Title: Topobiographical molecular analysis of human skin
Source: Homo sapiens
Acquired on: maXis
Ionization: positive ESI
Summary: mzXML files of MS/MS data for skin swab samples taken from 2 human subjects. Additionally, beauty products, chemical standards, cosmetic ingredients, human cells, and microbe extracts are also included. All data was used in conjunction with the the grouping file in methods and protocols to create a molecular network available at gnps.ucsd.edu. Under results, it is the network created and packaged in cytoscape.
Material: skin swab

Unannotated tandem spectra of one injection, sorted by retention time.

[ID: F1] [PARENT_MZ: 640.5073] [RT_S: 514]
n,Mass,rel_int
1,637.5309,172
2,625.5084,181
3,624.5126,493
4,623.5046,999
5,385.3595,223
6,371.2241,327
7,341.3436,125
8,337.1001,155
9,309.1855,113
10,265.1594,205
11,261.1022,107
12,221.1322,190
13,183.0964,143
14,133.0849,187

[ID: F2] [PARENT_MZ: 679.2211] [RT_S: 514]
n,Mass,rel_int
1,677.6053,99
2,677.4592,73
3,676.6151,46
4,367.1321,81
5,366.1357,324
6,365.1329,999
7,338.1068,75
8,337.0998,630
9,325.1948,43
10,284.2624,38
11,283.2610,192
12,279.1626,47
13,223.1118,36
14,95.0852,36

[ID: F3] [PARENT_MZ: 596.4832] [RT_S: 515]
n,Mass,rel_int
1,594.5178,64
2,580.4833,300
3,579.4796,999
4,535.4576,84
5,491.4430,71
6,385.3670,96
7,341.3378,89
8,328.2011,80
9,327.2016,201
10,297.3068,64
11,283.1668,71
12,253.2905,78
13,177.1121,119
14,133.0848,290

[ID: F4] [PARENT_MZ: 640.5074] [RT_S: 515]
n,Mass,rel_int
1,625.4838,226
2,624.5130,482
3,623.5046,999
4,609.4774,226
5,533.4567,182
6,387.3083,190
7,385.3740,292
8,341.3434,248
9,325.1999,321
10,269.7141,197
11,221.1317,270
12,199.1501,197
13,173.1080,190
14,133.0855,321

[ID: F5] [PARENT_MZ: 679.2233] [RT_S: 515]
n,Mass,rel_int
1,677.4581,54
2,676.6001,94
3,370.1767,49
4,367.1441,120
5,366.1372,267
6,365.1335,999
7,339.1107,45
8,338.1082,158
9,337.1018,704
10,283.2623,88
11,231.2053,49
12,191.0995,45
13,171.1387,47
14,171.0997,49

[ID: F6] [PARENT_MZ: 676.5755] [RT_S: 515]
n,Mass,rel_int
1,674.4899,74
2,427.3619,52
3,366.1363,229
4,365.1335,999
5,338.1086,146
6,337.1009,847
7,284.2644,74
8,283.2622,209
9,277.9320,52
10,269.2148,52
11,245.1336,72
12,243.0587,50
13,163.0750,174
14,149.0595,54

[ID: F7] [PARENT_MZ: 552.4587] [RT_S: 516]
n,Mass,rel_int
1,537.4646,104
2,536.4583,305
3,535.4542,999
4,516.4619,55
5,385.3648,79
6,341.3370,79
7,306.2172,53
8,295.1853,58
9,283.2238,55
10,283.1731,402
11,221.1329,111
12,177.1068,231
13,151.1083,53
14,133.0852,238

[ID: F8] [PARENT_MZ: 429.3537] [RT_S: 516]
n,Mass,rel_int
1,427.2755,673
2,411.3627,697
3,402.3634,581
4,377.2718,558
5,203.1421,999
6,177.1202,558
7,166.1739,534
8,161.0927,581
9,147.1196,558
10,135.0834,604
11,117.0809,581
12,117.0659,604
13,109.0987,604
14,105.0645,534

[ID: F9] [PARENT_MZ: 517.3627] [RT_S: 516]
n,Mass,rel_int
1,514.4192,555
2,337.0993,943
3,263.1622,610
4,261.1440,638
5,228.2051,694
6,227.1303,721
7,203.0749,888
8,199.1867,610
9,195.1361,583
10,178.0888,638
11,161.0952,777
12,161.0296,638
13,143.0130,999
14,95.0827,527

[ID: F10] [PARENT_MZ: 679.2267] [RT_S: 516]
n,Mass,rel_int
1,677.6151,43
2,677.4466,52
3,676.6024,100
4,477.3853,52
5,367.1383,96
6,366.1373,205
7,365.1345,999
8,339.1075,68
9,338.1067,154
10,337.2257,47
11,337.1022,625
12,285.2666,53
13,284.2623,70
14,283.2613,122

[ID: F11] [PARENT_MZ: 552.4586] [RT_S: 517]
n,Mass,rel_int
1,550.6146,39
2,537.4560,125
3,536.4566,525
4,535.4545,999
5,491.4261,53
6,385.3637,70
7,341.3383,122
8,338.1168,48
9,284.1738,76
10,283.1732,201
11,265.1618,37
12,177.1112,39
13,141.1573,61
14,133.0851,118

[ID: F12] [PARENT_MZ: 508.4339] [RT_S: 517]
n,Mass,rel_int
1,492.4301,247
2,491.4277,999
3,469.3443,64
4,385.3738,62
5,341.3426,57
6,239.1518,82
7,227.1241,85
8,221.1372,158
9,211.1400,57
10,209.1142,99
11,179.1420,62
12,179.0675,57
13,177.1118,94
14,159.1102,62

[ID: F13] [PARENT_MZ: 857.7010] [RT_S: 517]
n,Mass,rel_int
1,431.3743,108
2,430.3736,458
3,429.3700,999
4,412.3605,64
5,411.3621,36
6,393.3474,26
7,253.1918,30
8,211.1472,26
9,199.1425,30
10,175.1078,26
11,157.0974,52
12,145.0984,26
13,135.0780,26
14,107.0848,28

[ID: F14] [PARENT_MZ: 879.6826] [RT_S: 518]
n,Mass,rel_int
1,877.6051,52
2,876.6129,58
3,534.3768,104
4,533.3770,126
5,470.3662,129
6,469.3622,510
7,453.3599,118
8,452.3516,243
9,451.3511,999
10,429.3649,108
11,365.1267,100
12,337.1139,64
13,175.0070,50
14,151.1082,54

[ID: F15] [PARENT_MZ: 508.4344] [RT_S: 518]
n,Mass,rel_int
1,493.4358,153
2,492.4300,288
3,491.4270,999
4,447.4074,36
5,386.3724,41
6,341.3420,90
7,240.1530,46
8,239.1465,205
9,221.1342,42
10,209.1160,46
11,177.1104,91
12,169.1936,38
13,133.0836,178
14,121.0982,33

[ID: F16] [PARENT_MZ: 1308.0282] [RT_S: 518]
n,Mass,rel_int
1,881.7293,246
2,880.7301,531
3,879.7177,999
4,470.3634,130
5,469.3656,415
6,456.2340,137
7,452.3575,327
8,451.3521,739
9,450.1056,91
10,431.3799,88
11,430.3704,106
12,429.3748,134
13,341.2094,95
14,155.0834,130

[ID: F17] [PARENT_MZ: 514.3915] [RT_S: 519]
n,Mass,rel_int
1,501.4720,511
2,365.1400,578
3,358.1425,466
4,357.3265,533
5,341.2990,822
6,281.2454,533
7,259.2036,466
8,223.1417,489
9,209.1188,511
10,204.1642,489
11,177.0910,888
12,143.0176,555
13,127.0803,578
14,99.0437,999

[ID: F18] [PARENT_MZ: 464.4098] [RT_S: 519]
n,Mass,rel_int
1,462.3620,31
2,449.4077,80
3,448.4052,419
4,447.4022,999
5,385.3632,29
6,341.3384,37
7,313.3064,30
8,255.2620,87
9,196.1238,37
10,195.1211,251
11,177.1090,75
12,141.1621,26
13,133.0843,119
14,127.1476,34

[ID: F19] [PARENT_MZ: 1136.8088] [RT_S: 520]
n,Mass,rel_int
1,823.5695,585
2,791.5701,609
3,605.4890,585
4,499.2665,731
5,430.3842,731
6,429.3723,561
7,337.0979,609
8,289.2379,585
9,231.1873,634
10,216.9253,561
11,193.1250,561
12,175.0755,585
13,157.1254,634
14,115.1080,999

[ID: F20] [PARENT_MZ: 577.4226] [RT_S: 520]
n,Mass,rel_int
1,571.4099,157
2,569.9324,220
3,569.4319,999
4,568.9316,862
5,365.1295,259
6,337.1041,223
7,298.7404,162
8,291.2059,149
9,269.7169,233
10,233.1706,149
11,231.1933,277
12,173.1540,450
13,117.0903,154
14,115.1080,184

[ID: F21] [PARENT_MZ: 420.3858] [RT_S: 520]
n,Mass,rel_int
1,405.3797,101
2,404.3787,316
3,403.3757,999
4,342.3431,78
5,341.3336,98
6,337.1002,81
7,217.1568,78
8,195.1224,78
9,171.1363,75
10,152.0991,185
11,151.0951,879
12,133.0859,225
13,112.0865,78
14,99.1151,75

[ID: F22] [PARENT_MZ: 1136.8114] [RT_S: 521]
n,Mass,rel_int
1,1055.6461,478
2,861.5347,478
3,794.3531,478
4,521.2172,500
5,507.3533,707
6,365.2894,520
7,317.1753,520
8,307.2620,500
9,289.2370,999
10,201.1107,562
11,173.1465,791
12,123.1180,478
13,117.0890,874
14,115.1095,853

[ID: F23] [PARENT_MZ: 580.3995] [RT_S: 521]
n,Mass,rel_int
1,578.4476,626
2,577.9465,999
3,577.4457,938
4,571.9110,213
5,571.4138,497
6,569.9313,466
7,569.4342,430
8,568.9313,539
9,298.7375,173
10,267.1544,126
11,233.1700,166
12,214.1529,122
13,173.1510,350
14,115.1090,192

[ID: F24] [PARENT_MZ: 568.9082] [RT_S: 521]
n,Mass,rel_int
1,365.1362,475
2,330.2308,512
3,327.2964,439
4,298.7375,487
5,291.2136,841
6,283.2542,426
7,269.7192,597
8,233.1763,475
9,231.1923,463
10,214.1507,548
11,175.1309,475
12,173.1518,999
13,159.1330,573
14,115.1088,524

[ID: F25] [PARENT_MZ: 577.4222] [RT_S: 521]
n,Mass,rel_int
1,572.4156,102
2,571.9142,100
3,571.4105,189
4,569.9340,275
5,569.4352,702
6,568.9324,999
7,365.1361,119
8,337.1035,183
9,298.7335,192
10,269.7187,139
11,231.1930,99
12,173.1514,332
13,117.0899,120
14,115.1093,141

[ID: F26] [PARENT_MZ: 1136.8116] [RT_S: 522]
n,Mass,rel_int
1,1134.8593,489
2,670.5976,449
3,647.5283,449
4,555.7822,489
5,543.4124,449
6,534.3849,510
7,437.0835,469
8,307.2435,530
9,289.2191,449
10,251.1310,449
11,233.1169,449
12,174.1549,612
13,173.1495,999
14,115.1109,836

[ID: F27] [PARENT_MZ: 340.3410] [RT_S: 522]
n,Mass,rel_int
1,338.1048,999
2,321.2743,110
3,305.1014,110
4,289.1906,139
5,205.1228,110
6,198.1835,110
7,164.0763,122
8,163.0740,528
9,161.0876,145
10,158.0713,151
11,105.0329,523
12,101.0562,116

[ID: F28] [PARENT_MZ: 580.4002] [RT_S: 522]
n,Mass,rel_int
1,578.4487,558
2,577.9485,999
3,577.4428,574
4,571.4109,221
5,569.9365,176
6,569.4356,423
7,568.9310,404
8,272.1942,102
9,269.7168,123
10,233.1711,140
11,231.1943,95
12,173.1510,266
13,117.0887,90
14,115.1097,115

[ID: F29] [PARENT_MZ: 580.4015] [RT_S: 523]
n,Mass,rel_int
1,578.4496,472
2,577.9467,999
3,577.4460,725
4,571.9119,131
5,571.4106,285
6,569.9335,325
7,569.4326,378
8,568.9328,361
9,272.1970,125
10,269.7210,115
11,243.1742,130
12,231.1922,108
13,173.1520,425
14,115.1105,191

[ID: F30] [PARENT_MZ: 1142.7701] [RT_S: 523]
n,Mass,rel_int
1,1140.8677,186
2,1139.8696,331
3,1138.8658,999
4,1137.8617,813
5,961.6332,158
6,952.5118,152
7,726.4906,158
8,604.4373,179
9,351.2084,152
10,342.2202,158
11,233.0773,158
12,212.1148,172
13,171.0399,193
14,99.0774,152

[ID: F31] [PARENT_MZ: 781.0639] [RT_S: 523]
n,Mass,rel_int
1,778.6795,217
2,778.6268,138
3,367.1408,133
4,366.1376,337
5,365.1324,999
6,343.2213,124
7,337.1024,382
8,299.2654,195
9,283.2621,297
10,231.1962,155
11,199.1267,124
12,173.1530,195
13,117.0883,235
14,115.1123,138

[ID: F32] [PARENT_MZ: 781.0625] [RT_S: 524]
n,Mass,rel_int
1,779.5195,153
2,779.4066,90
3,778.6719,111
4,773.0768,132
5,487.3218,84
6,366.1391,353
7,365.1336,999
8,337.1028,344
9,283.2605,200
10,255.2269,260
11,231.1921,132
12,173.1512,168
13,117.0896,141
14,115.1105,236

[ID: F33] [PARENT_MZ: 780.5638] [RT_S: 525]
n,Mass,rel_int
1,778.6807,175
2,715.4714,62
3,366.1374,109
4,365.1340,999
5,337.1031,251
6,303.1904,56
7,283.2641,213
8,269.2458,68
9,255.2301,113
10,227.1689,50
11,217.1212,50
12,175.1305,98
13,173.1539,86
14,115.1105,125

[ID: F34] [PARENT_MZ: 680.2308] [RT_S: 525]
n,Mass,rel_int
1,678.6055,44
2,677.6077,60
3,676.6096,61
4,663.4758,24
5,367.1380,53
6,366.1368,226
7,365.1340,999
8,338.1049,167
9,337.1031,495
10,284.2638,62
11,283.2614,109
12,271.2309,24
13,262.1111,31
14,261.1075,27

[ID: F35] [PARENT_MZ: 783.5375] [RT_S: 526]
n,Mass,rel_int
1,781.5950,393
2,781.4767,44
3,781.0942,691
4,780.5940,461
5,618.4896,43
6,495.4216,44
7,402.2351,38
8,366.1935,40
9,366.1376,188
10,365.1331,999
11,338.1085,43
12,337.1016,82
13,173.1524,86
14,117.0889,82

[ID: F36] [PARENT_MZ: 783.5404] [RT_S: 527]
n,Mass,rel_int
1,781.5928,371
2,781.0957,493
3,780.5895,420
4,779.6761,42
5,779.5696,32
6,385.8072,38
7,367.1401,61
8,366.1365,216
9,365.1334,999
10,337.1022,93
11,255.2337,34
12,173.1514,90
13,117.0898,38
14,115.1091,80

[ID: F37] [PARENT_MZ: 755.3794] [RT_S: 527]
n,Mass,rel_int
1,753.6094,65
2,753.5449,69
3,752.6116,93
4,366.1386,77
5,365.1320,180
6,339.1021,93
7,338.1042,338
8,337.1038,999
9,253.0626,57
10,249.1058,86
11,214.1493,65
12,175.1043,60
13,123.1134,60
14,101.0621,65

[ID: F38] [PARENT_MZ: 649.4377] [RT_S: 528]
n,Mass,rel_int
1,647.4741,107
2,613.4650,70
3,457.3130,78
4,339.1069,70
5,338.1057,241
6,337.1024,999
7,266.8450,73
8,261.0976,67
9,229.1510,90
10,195.1720,73
11,192.1783,78
12,189.1284,70
13,169.0978,70
14,105.0664,90

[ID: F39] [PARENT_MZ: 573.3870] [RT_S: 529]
n,Mass,rel_int
1,571.4401,345
2,571.3856,345
3,558.5029,256
4,557.5197,274
5,539.4217,274
6,366.1376,371
7,365.1296,416
8,337.1022,999
9,317.1714,646
10,281.2458,531
11,270.2465,301
12,269.2489,451
13,261.1033,407
14,227.1241,504

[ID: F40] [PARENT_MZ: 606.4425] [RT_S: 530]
n,Mass,rel_int
1,603.4522,311
2,600.9204,240
3,600.4313,267
4,599.6473,235
5,598.4542,508
6,597.9515,611
7,366.1381,846
8,365.1349,999
9,298.7359,207
10,267.1538,426
11,265.1382,251
12,261.1075,519
13,174.1553,240
14,173.1541,262

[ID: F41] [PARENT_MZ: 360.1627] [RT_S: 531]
n,Mass,rel_int
1,317.8589,27
2,308.8845,26
3,305.1813,34
4,235.1277,26
5,189.0494,30
6,165.0762,33
7,164.0771,115
8,163.0742,999
9,106.0363,32
10,105.0322,380

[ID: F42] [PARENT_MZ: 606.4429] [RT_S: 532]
n,Mass,rel_int
1,600.4268,243
2,599.4598,240
3,598.9548,421
4,598.4568,694
5,597.9475,999
6,366.1399,287
7,365.1322,770
8,269.7183,240
9,261.1049,240
10,255.2305,203
11,185.1092,200
12,173.1523,381
13,117.0905,287
14,115.1095,214

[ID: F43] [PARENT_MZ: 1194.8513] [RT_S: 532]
n,Mass,rel_int
1,1178.8638,638
2,606.4963,610
3,573.4017,610
4,438.0936,610
5,387.0850,722
6,365.1313,999
7,338.1020,638
8,317.1634,583
9,307.0767,666
10,289.2307,888
11,213.1147,638
12,173.1497,638
13,117.0879,777
14,115.1114,916

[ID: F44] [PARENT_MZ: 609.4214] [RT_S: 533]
n,Mass,rel_int
1,607.4694,513
2,606.9664,826
3,606.4655,999
4,600.9308,95
5,600.4313,160
6,598.9559,174
7,598.4521,249
8,597.9518,266
9,423.3579,422
10,298.7379,90
11,231.1932,125
12,175.1330,88
13,173.1510,223
14,115.1098,165

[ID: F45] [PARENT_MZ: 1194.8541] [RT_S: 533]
n,Mass,rel_int
1,1177.8724,360
2,616.4063,409
3,531.3908,492
4,479.0436,377
5,385.9079,327
6,365.1318,492
7,339.2577,344
8,317.1812,377
9,299.2612,409
10,275.1542,459
11,231.1944,557
12,196.8668,393
13,173.1495,393
14,117.0900,999

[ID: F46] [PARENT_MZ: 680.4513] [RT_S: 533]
n,Mass,rel_int
1,665.4648,105
2,664.4572,201
3,663.4492,340
4,440.2031,104
5,439.1981,136
6,383.1376,252
7,366.1346,269
8,365.1326,999
9,338.1046,97
10,337.1024,642
11,328.0765,77
12,327.0746,134
13,283.2626,79
14,261.1081,141

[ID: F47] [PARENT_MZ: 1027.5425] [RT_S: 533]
n,Mass,rel_int
1,731.4595,43
2,701.4947,40
3,686.4442,48
4,685.4310,180
5,664.4517,88
6,663.4470,40
7,496.2694,41
8,495.2633,41
9,369.1513,34
10,367.1379,42
11,366.1352,337
12,365.1969,31
13,365.1326,999
14,337.0918,35

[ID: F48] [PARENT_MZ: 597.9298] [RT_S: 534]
n,Mass,rel_int
1,429.2938,470
2,386.3028,449
3,317.1707,999
4,299.2428,639
5,298.7361,749
6,269.7172,609
7,261.1401,379
8,233.1725,979
9,231.1913,410
10,214.1528,539
11,175.1323,390
12,173.1514,599
13,117.0905,869
14,115.1084,599

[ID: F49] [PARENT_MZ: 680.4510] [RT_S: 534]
n,Mass,rel_int
1,665.4564,137
2,664.4542,448
3,663.4512,986
4,496.2693,90
5,495.2618,131
6,440.2021,111
7,439.1992,336
8,383.1396,214
9,366.1376,301
10,365.1340,999
11,338.1042,144
12,337.1020,573
13,327.0757,218
14,261.1066,190

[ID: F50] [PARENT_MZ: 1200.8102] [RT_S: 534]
n,Mass,rel_int
1,1197.9148,628
2,1196.9100,999
3,1195.9073,621
4,645.4746,178
5,573.4013,228
6,495.4081,164
7,485.3832,164
8,352.9275,157
9,337.1082,164
10,284.2614,157
11,174.1504,171
12,173.1486,164
13,137.0141,164
14,95.0852,171

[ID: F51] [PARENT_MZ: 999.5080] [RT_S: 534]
n,Mass,rel_int
1,997.6860,35
2,995.7651,32
3,686.4426,87
4,685.4348,158
5,664.4535,53
6,585.4708,30
7,495.2603,34
8,365.1251,39
9,343.1434,30
10,339.1080,52
11,338.1062,254
12,337.1023,999
13,309.2752,37
14,175.9470,34

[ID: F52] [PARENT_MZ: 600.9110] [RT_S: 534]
n,Mass,rel_int
1,598.9445,265
2,598.4522,381
3,597.9476,478
4,366.1375,433
5,365.1340,999
6,317.1749,325
7,298.7390,249
8,269.7182,285
9,261.1081,321
10,233.1694,180
11,231.1927,173
12,173.1514,561
13,117.0893,197
14,115.1107,353

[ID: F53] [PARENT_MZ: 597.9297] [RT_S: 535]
n,Mass,rel_int
1,356.7827,244
2,328.2596,252
3,317.1726,275
4,301.2141,187
5,299.2450,255
6,298.7413,343
7,269.7153,263
8,239.1560,236
9,233.1730,370
10,231.1943,679
11,175.1338,236
12,173.1530,999
13,117.0895,214
14,115.1091,309

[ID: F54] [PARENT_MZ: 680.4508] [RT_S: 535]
n,Mass,rel_int
1,665.4514,118
2,664.4562,338
3,663.4520,999
4,496.2644,118
5,495.2644,350
6,440.2020,196
7,439.2012,433
8,384.1425,121
9,383.1389,463
10,366.1375,264
11,365.1333,982
12,337.1017,464
13,327.0773,256
14,251.0476,110

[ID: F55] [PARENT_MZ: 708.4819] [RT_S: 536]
n,Mass,rel_int
1,666.4559,59
2,665.4575,49
3,664.4529,117
4,663.4573,228
5,496.2666,71
6,495.2667,141
7,441.2187,52
8,440.2093,78
9,439.2036,130
10,384.1425,64
11,383.1388,109
12,366.1377,194
13,365.1353,999
14,327.0821,99

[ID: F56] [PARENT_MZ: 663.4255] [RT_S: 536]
n,Mass,rel_int
1,659.5007,170
2,608.3900,259
3,607.3879,448
4,495.2677,146
5,440.2262,155
6,440.1999,165
7,439.2046,495
8,384.1451,292
9,383.1419,825
10,365.1375,320
11,327.0762,999
12,251.0458,368
13,241.1997,132
14,95.0835,132

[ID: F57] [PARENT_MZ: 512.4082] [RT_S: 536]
n,Mass,rel_int
1,228.1593,64
2,212.1337,219
3,211.1317,999
4,195.1323,91
5,194.1223,91
6,193.1190,166
7,175.1116,82
8,133.0983,75
9,129.0543,104
10,121.0990,58
11,121.0596,86
12,105.0719,77
13,101.0578,97
14,99.0427,80

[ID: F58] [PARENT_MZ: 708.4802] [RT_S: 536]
n,Mass,rel_int
1,664.4540,114
2,663.4526,179
3,607.3790,32
4,496.2588,26
5,495.2653,32
6,440.2122,47
7,439.2027,112
8,383.1429,79
9,366.1371,232
10,365.1346,999
11,328.0770,44
12,327.0758,99
13,269.2435,28
14,147.1149,42

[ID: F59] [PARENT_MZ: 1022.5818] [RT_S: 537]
n,Mass,rel_int
1,685.4390,90
2,664.4573,142
3,663.4523,401
4,607.3837,91
5,552.3350,92
6,551.3234,74
7,496.2730,132
8,495.2655,370
9,440.1994,76
10,439.2002,174
11,384.1391,74
12,383.1382,67
13,366.1426,160
14,365.1352,999

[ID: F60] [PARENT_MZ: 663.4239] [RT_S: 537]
n,Mass,rel_int
1,661.4654,194
2,608.3889,368
3,607.3871,912
4,551.3272,217
5,495.2611,194
6,439.1989,236
7,384.1390,308
8,383.1363,999
9,365.1389,220
10,328.0796,209
11,327.0750,593
12,266.2444,182
13,251.0447,228
14,167.1052,163

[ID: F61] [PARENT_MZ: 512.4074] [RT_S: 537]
n,Mass,rel_int
1,307.1463,69
2,241.1806,69
3,229.1419,67
4,212.1293,105
5,211.1298,999
6,193.1203,333
7,175.1120,230
8,151.1067,69
9,145.1007,67
10,133.0980,136
11,113.0550,69
12,107.0843,64
13,105.0669,108
14,102.0600,69

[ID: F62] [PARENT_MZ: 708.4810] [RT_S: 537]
n,Mass,rel_int
1,705.5387,41
2,664.4526,45
3,663.4532,236
4,496.2623,76
5,495.2619,107
6,440.2032,44
7,439.1992,210
8,385.1394,40
9,383.1374,128
10,367.1390,59
11,366.1364,315
12,365.1341,999
13,327.0768,78
14,307.1071,42

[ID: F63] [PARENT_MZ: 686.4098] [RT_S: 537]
n,Mass,rel_int
1,683.4827,658
2,665.4499,804
3,495.4393,780
4,481.4057,585
5,439.2094,585
6,385.1480,682
7,328.1631,585
8,267.1515,999
9,260.1645,682
10,259.1713,682
11,234.1467,561
12,233.0731,658
13,121.0747,561
14,107.0894,561

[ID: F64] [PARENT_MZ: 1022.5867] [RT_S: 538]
n,Mass,rel_int
1,685.4333,89
2,664.4543,112
3,663.4513,236
4,552.3292,78
5,551.3244,93
6,497.2729,43
7,496.2654,111
8,495.2644,272
9,440.2052,73
10,439.2003,47
11,384.1407,42
12,366.1381,117
13,365.1326,999
14,343.1469,39

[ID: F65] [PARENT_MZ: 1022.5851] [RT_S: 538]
n,Mass,rel_int
1,685.4321,124
2,664.4500,157
3,663.4513,317
4,607.3867,61
5,551.3260,177
6,496.2633,166
7,495.2630,400
8,439.1989,144
9,366.1307,139
10,365.1327,999
11,360.1803,50
12,344.1527,45
13,343.1498,60
14,163.0725,43

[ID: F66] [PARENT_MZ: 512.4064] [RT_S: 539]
n,Mass,rel_int
1,495.4439,77
2,479.3883,79
3,261.1073,77
4,212.1347,89
5,211.1304,999
6,195.1345,77
7,193.1189,264
8,177.1121,87
9,177.0899,73
10,175.1122,162
11,133.0958,69
12,102.0659,64
13,101.0588,79
14,99.0445,106

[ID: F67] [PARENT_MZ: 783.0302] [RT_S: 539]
n,Mass,rel_int
1,781.0927,931
2,780.5909,999
3,773.0879,51
4,772.5734,72
5,772.0735,58
6,366.1365,61
7,365.1346,454
8,337.1057,63
9,256.2303,52
10,233.1724,139
11,231.1945,116
12,174.1565,49
13,173.1517,197
14,115.1092,142

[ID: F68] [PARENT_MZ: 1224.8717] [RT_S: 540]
n,Mass,rel_int
1,1222.9106,93
2,663.4464,160
3,563.4199,134
4,561.4146,118
5,552.3513,77
6,365.1368,134
7,311.2875,115
8,310.2813,217
9,309.2765,999
10,307.1882,96
11,305.1698,96
12,150.1395,77
13,135.1172,73
14,111.1159,73

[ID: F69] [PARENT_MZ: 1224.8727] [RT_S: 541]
n,Mass,rel_int
1,693.4367,91
2,565.3800,101
3,561.4866,108
4,561.3981,119
5,560.4155,101
6,337.1067,129
7,310.2765,377
8,309.2764,999
9,308.2975,87
10,305.1707,94
11,209.0882,108
12,191.1792,87
13,121.1032,87
14,95.0872,87

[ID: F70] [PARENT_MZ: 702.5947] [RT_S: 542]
n,Mass,rel_int
1,380.9451,93
2,365.1328,999
3,360.1833,103
4,356.7817,110
5,343.1508,189
6,309.2773,620
7,282.2541,90
8,269.2437,123
9,221.1425,90
10,164.0745,120
11,163.0729,335
12,133.1013,139
13,105.0334,242
14,96.0882,96

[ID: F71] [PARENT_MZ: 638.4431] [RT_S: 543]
n,Mass,rel_int
1,636.4899,542
2,636.4164,128
3,635.9916,851
4,635.4862,999
5,629.4459,148
6,627.4741,154
7,626.9708,384
8,365.1321,177
9,325.1954,210
10,289.2298,145
11,270.2186,148
12,231.1918,174
13,175.1334,148
14,115.1077,227

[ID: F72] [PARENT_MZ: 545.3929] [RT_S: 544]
n,Mass,rel_int
1,337.1080,533
2,283.2502,999
3,263.1433,466
4,262.0351,466
5,261.1572,533
6,255.2376,577
7,253.2183,511
8,177.1708,444
9,175.1416,466
10,168.9071,533
11,152.0632,533
12,151.0719,444
13,144.1042,555
14,107.0836,489

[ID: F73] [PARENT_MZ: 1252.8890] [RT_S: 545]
n,Mass,rel_int
1,1250.8323,584
2,1248.7863,509
3,907.4155,490
4,740.5517,471
5,733.5295,565
6,645.4976,433
7,618.4597,584
8,327.8233,452
9,231.1998,452
10,175.1286,433
11,173.1523,999
12,117.0902,829
13,115.1114,659
14,115.0699,433

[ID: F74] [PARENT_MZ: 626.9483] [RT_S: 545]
n,Mass,rel_int
1,625.1360,714
2,607.4994,362
3,423.3600,373
4,356.7828,516
5,349.2566,351
6,309.2795,450
7,298.7307,406
8,269.7136,736
9,243.1710,516
10,233.1689,439
11,231.1929,406
12,175.1320,494
13,173.1514,999
14,117.0905,560

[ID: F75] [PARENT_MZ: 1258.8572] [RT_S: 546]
n,Mass,rel_int
1,1256.9810,431
2,1255.9669,659
3,1254.9471,999
4,1253.9364,579
5,832.2952,329
6,751.5482,273
7,742.0890,261
8,722.5378,273
9,598.4612,273
10,519.1186,250
11,337.1060,238
12,334.1775,250
13,291.1928,250
14,173.1556,341

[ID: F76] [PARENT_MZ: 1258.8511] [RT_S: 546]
n,Mass,rel_int
1,1255.9580,509
2,1254.9509,999
3,1254.8530,203
4,1253.9524,601
5,1213.2219,194
6,744.5802,194
7,485.2174,203
8,415.2380,194
9,348.2858,203
10,337.1093,194
11,247.1298,194
12,219.0592,194
13,173.1485,277
14,127.1072,213

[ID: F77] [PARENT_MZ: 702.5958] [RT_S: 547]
n,Mass,rel_int
1,685.5938,78
2,561.4288,74
3,397.3657,76
4,365.1333,999
5,343.1480,97
6,310.2804,90
7,309.2777,579
8,283.2602,113
9,270.2444,97
10,269.2436,224
11,211.0996,62
12,173.1513,67
13,163.0712,187
14,105.0338,83

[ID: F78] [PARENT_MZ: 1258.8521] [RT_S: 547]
n,Mass,rel_int
1,1256.9187,301
2,1255.9480,630
3,1255.9296,882
4,1254.9457,999
5,1253.9487,543
6,1047.7009,242
7,562.4289,233
8,490.3018,252
9,447.7380,242
10,421.2677,252
11,365.1314,456
12,284.9023,242
13,173.1486,242
14,109.0986,242

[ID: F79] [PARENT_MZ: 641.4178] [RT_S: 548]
n,Mass,rel_int
1,639.4712,183
2,638.9678,457
3,638.4672,999
4,637.9645,927
5,630.4535,52
6,629.9528,56
7,629.4439,85
8,411.3567,40
9,301.2139,36
10,243.1709,67
11,231.1932,37
12,214.1545,63
13,173.1511,71
14,115.1121,43

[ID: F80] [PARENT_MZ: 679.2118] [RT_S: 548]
n,Mass,rel_int
1,677.6066,62
2,677.4812,56
3,676.6131,102
4,663.4485,59
5,495.2645,59
6,439.2030,61
7,366.1363,272
8,365.1320,999
9,339.1107,51
10,338.1046,228
11,337.1012,550
12,284.2663,72
13,283.2599,234
14,233.1773,51

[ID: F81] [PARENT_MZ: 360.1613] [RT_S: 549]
n,Mass,rel_int
1,309.1954,24
2,233.0804,23
3,221.1299,25
4,190.8976,23
5,180.0907,23
6,165.0785,24
7,164.0763,107
8,163.0740,999
9,162.8969,23
10,107.9657,47
11,107.0340,26
12,105.0326,302

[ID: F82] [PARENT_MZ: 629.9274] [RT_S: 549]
n,Mass,rel_int
1,627.9844,251
2,627.4728,758
3,626.9727,468
4,626.4884,191
5,411.3611,184
6,298.7330,177
7,289.2349,181
8,284.2623,177
9,283.2621,999
10,269.7202,322
11,241.2002,223
12,233.1706,287
13,231.1898,259
14,173.1509,439

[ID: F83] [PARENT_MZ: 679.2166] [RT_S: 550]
n,Mass,rel_int
1,677.6064,93
2,676.6064,84
3,477.3827,54
4,367.1319,43
5,366.1384,256
6,365.1342,999
7,363.2502,29
8,339.1027,36
9,338.1029,150
10,337.1013,670
11,284.2654,65
12,283.2592,232
13,261.1051,32
14,241.2197,35

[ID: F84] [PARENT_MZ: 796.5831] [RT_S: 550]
n,Mass,rel_int
1,793.6792,122
2,793.5881,103
3,539.3973,107
4,486.4363,107
5,339.1051,107
6,337.1030,301
7,309.2766,145
8,309.2061,111
9,270.2139,103
10,261.1083,103
11,228.2027,351
12,227.1980,999
13,185.1282,103
14,141.1199,95

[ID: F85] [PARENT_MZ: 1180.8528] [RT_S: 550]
n,Mass,rel_int
1,1178.8821,88
2,673.1902,96
3,629.4019,96
4,621.5527,88
5,593.4659,122
6,577.4853,88
7,401.2397,88
8,365.1337,446
9,310.2799,302
10,309.2763,999
11,291.2670,107
12,134.1094,85
13,109.0988,118
14,97.1025,122

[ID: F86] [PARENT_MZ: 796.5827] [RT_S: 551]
n,Mass,rel_int
1,793.6987,119
2,792.6959,90
3,480.4261,90
4,417.2590,90
5,382.2704,84
6,337.1004,122
7,301.2006,113
8,269.7228,81
9,233.1814,93
10,228.2015,158
11,227.1980,999
12,215.1518,81
13,186.1197,90
14,173.1536,106

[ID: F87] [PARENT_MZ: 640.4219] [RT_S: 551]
n,Mass,rel_int
1,638.5359,317
2,638.4689,999
3,637.9669,943
4,637.5383,442
5,636.9882,117
6,636.4891,78
7,630.4551,90
8,629.9650,112
9,629.4500,103
10,365.1307,100
11,325.1992,93
12,231.1938,100
13,173.1520,88
14,115.1116,76

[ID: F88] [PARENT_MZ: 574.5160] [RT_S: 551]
n,Mass,rel_int
1,558.5110,132
2,557.5192,176
3,365.1334,421
4,337.1048,428
5,284.2630,263
6,283.2596,999
7,269.2496,154
8,261.1125,179
9,256.2289,117
10,255.2295,479
11,227.2004,146
12,193.1502,110
13,178.0982,102
14,177.0802,88

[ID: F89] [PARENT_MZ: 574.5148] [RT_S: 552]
n,Mass,rel_int
1,558.5201,130
2,557.5156,150
3,366.1317,175
4,365.1341,325
5,337.1027,376
6,285.2648,144
7,284.2658,325
8,283.2612,999
9,270.2487,168
10,269.2466,168
11,261.1005,130
12,255.2283,260
13,227.2006,233
14,179.1768,175

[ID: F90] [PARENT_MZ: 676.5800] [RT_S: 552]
n,Mass,rel_int
1,673.5294,44
2,477.3776,44
3,452.3614,42
4,366.1364,258
5,365.1335,999
6,339.0992,44
7,338.1067,107
8,337.1035,629
9,284.2631,122
10,283.2610,248
11,241.2081,52
12,233.1686,44
13,163.0734,93
14,149.0610,53

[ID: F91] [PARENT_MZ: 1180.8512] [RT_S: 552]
n,Mass,rel_int
1,701.5023,37
2,483.1531,35
3,365.1400,41
4,345.1876,33
5,341.1143,38
6,337.1273,33
7,311.2912,35
8,310.2793,271
9,309.3354,37
10,309.2762,999
11,265.1787,33
12,149.1320,67
13,135.1198,33
14,109.0979,37
